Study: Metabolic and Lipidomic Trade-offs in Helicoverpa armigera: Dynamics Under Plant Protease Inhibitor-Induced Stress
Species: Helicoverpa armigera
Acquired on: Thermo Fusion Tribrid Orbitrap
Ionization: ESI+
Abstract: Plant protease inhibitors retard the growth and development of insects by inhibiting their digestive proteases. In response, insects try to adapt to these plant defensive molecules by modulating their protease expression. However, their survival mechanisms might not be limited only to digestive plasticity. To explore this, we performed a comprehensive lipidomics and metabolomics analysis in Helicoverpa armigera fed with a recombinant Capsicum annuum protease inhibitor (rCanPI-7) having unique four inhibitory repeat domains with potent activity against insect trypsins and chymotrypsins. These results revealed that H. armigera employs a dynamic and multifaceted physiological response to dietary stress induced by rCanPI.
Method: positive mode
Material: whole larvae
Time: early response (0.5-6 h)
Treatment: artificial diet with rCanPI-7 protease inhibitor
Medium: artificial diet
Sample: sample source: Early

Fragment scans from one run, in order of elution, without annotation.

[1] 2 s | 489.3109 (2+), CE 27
Ion m/z,Height
133.085,100.0
89.059,84.7
216.922,82.4
226.950,79.6
173.497,58.6
177.111,43.3
158.963,31.8
173.506,29.9
199.124,27.0
80.054,19.4
219.766,17.0
423.589,15.4
87.044,14.9
243.837,14.7
146.213,14.3
178.883,14.1
155.098,13.8
175.209,13.6
81.825,13.6
294.876,13.1
86.265,12.9
104.495,12.6
305.207,12.5
131.188,12.3
174.489,12.2
146.701,12.1

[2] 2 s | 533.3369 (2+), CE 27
Ion m/z,Height
133.085,100.0
89.059,90.2
173.498,48.4
148.839,44.9
199.124,40.5
148.848,33.3
177.111,26.2
148.859,24.2
148.868,23.9
396.819,20.7
377.066,19.3
427.539,18.2
148.830,17.6
221.136,17.5
693.798,16.9
814.043,16.7
129.307,16.7
148.819,16.1
225.792,15.6
692.535,15.4
149.503,15.2
347.990,15.1
278.081,14.8
380.710,14.2
126.397,14.1
146.093,14.1
99.459,13.9
227.380,13.8
79.067,13.8

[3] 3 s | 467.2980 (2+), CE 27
Ion m/z,Height
133.085,100.0
173.499,85.2
89.059,74.5
177.111,40.1
80.054,29.1
221.137,15.4
90.976,14.9
840.836,14.8
310.303,14.8
351.839,14.4
77.248,14.3
223.470,14.1
106.219,14.0
101.562,13.9
83.829,13.3
206.911,12.4
270.875,12.2
140.847,12.2
145.921,12.0
426.547,11.7
150.694,11.6
106.106,11.6

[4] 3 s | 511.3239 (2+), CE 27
Ion m/z,Height
133.085,100.0
89.059,68.1
173.497,62.4
177.111,37.6
173.506,29.2
221.136,25.6
199.124,22.7
374.823,19.0
355.826,17.6
406.079,17.3
861.302,17.2
109.399,16.4
151.887,16.3
824.387,14.7
376.139,14.6
139.456,14.6
328.174,14.1
827.065,13.7
286.448,13.2
196.861,12.2

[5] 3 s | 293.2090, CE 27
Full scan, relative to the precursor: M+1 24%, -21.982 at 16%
Ion m/z,Height
293.209,100.0
101.059,18.2
149.022,11.4
164.919,9.1
142.873,4.9

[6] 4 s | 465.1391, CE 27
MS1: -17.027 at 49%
Ion m/z,Height
362.023,100.0
361.024,43.4
432.085,27.0
360.027,26.5
344.016,19.0
328.833,10.4
91.057,8.9
184.882,6.6
359.028,6.5
281.909,6.2
427.845,6.1
266.060,5.8

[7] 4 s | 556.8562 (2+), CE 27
Ion m/z,Height
226.950,100.0
216.921,99.4
148.843,42.7
173.502,38.9
148.834,20.7
133.085,20.4
148.852,18.2
158.963,16.7
89.059,15.1
863.307,14.3
373.859,13.4
1075.419,12.8
594.156,12.8
713.704,12.7
248.177,12.3
76.925,12.3
801.024,12.0
148.862,11.9
80.240,11.7
133.377,11.4
78.477,11.3
177.197,11.2
148.872,10.5
86.510,10.4

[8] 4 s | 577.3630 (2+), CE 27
Ion m/z,Height
133.085,100.0
89.059,76.0
173.502,71.4
148.841,66.7
177.111,51.8
148.851,45.6
148.831,33.7
148.859,33.6
148.821,32.4
742.152,26.1
124.080,24.4
467.412,24.2
216.154,22.5
540.216,21.8
146.100,21.8
103.059,21.7
100.316,21.5
468.009,21.4
375.044,21.1
203.972,20.8
185.974,20.7
172.548,20.6
76.068,20.5
164.931,20.3
279.273,20.1
472.488,20.0
163.556,19.7
148.879,19.6
154.313,19.0
106.229,18.9
99.335,18.6
75.809,18.5

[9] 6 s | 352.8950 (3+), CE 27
Ion m/z,Height
173.501,100.0
90.976,76.3
80.947,70.6
158.963,65.7
237.111,38.4
216.921,32.0
214.165,15.2
825.270,14.8
405.263,14.7
103.185,14.7
869.992,14.6
213.694,14.4
148.934,14.3
75.465,14.2
139.029,13.8
844.677,13.7
242.848,13.6
241.488,13.4
709.693,13.4
85.882,13.2
315.399,13.1
441.473,13.0
108.156,12.4
81.651,12.4
291.228,12.4
99.140,12.4

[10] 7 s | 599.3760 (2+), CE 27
Ion m/z,Height
133.085,100.0
89.059,81.0
173.502,80.9
148.842,65.9
148.861,40.6
148.852,36.9
148.831,29.2
148.870,28.0
1135.730,26.2
199.998,25.5
148.822,25.5
388.688,24.9
122.693,24.4
364.616,23.8
504.619,22.5
91.749,21.6
87.044,21.4
159.058,21.3
92.237,20.3

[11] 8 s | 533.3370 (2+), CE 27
Ion m/z,Height
133.085,100.0
89.059,67.7
177.111,45.8
173.505,42.3
173.496,28.5
155.098,20.3
87.043,19.3
199.124,17.5
221.137,14.7
244.867,14.1
382.264,14.0
406.367,13.0
217.127,12.6
406.329,12.5
144.033,12.3
406.430,12.2
85.678,11.8
567.592,11.4
196.008,10.9
79.691,10.9
78.032,10.2

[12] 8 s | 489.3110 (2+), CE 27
Ion m/z,Height
133.085,100.0
89.059,85.5
226.950,78.3
216.921,68.0
177.111,40.8
158.963,37.6
173.496,23.2
148.827,21.0
80.054,20.8
148.847,20.6
148.837,20.1
173.505,19.3
148.865,18.8
148.856,16.0
90.976,15.0
109.530,13.5
80.947,13.4
89.451,12.6
192.133,11.8
160.048,11.5
245.555,11.4
203.803,11.4
169.519,11.3
136.349,11.1
169.024,11.0
196.238,10.5
85.676,10.3
123.597,10.3
108.946,9.7
95.038,9.3
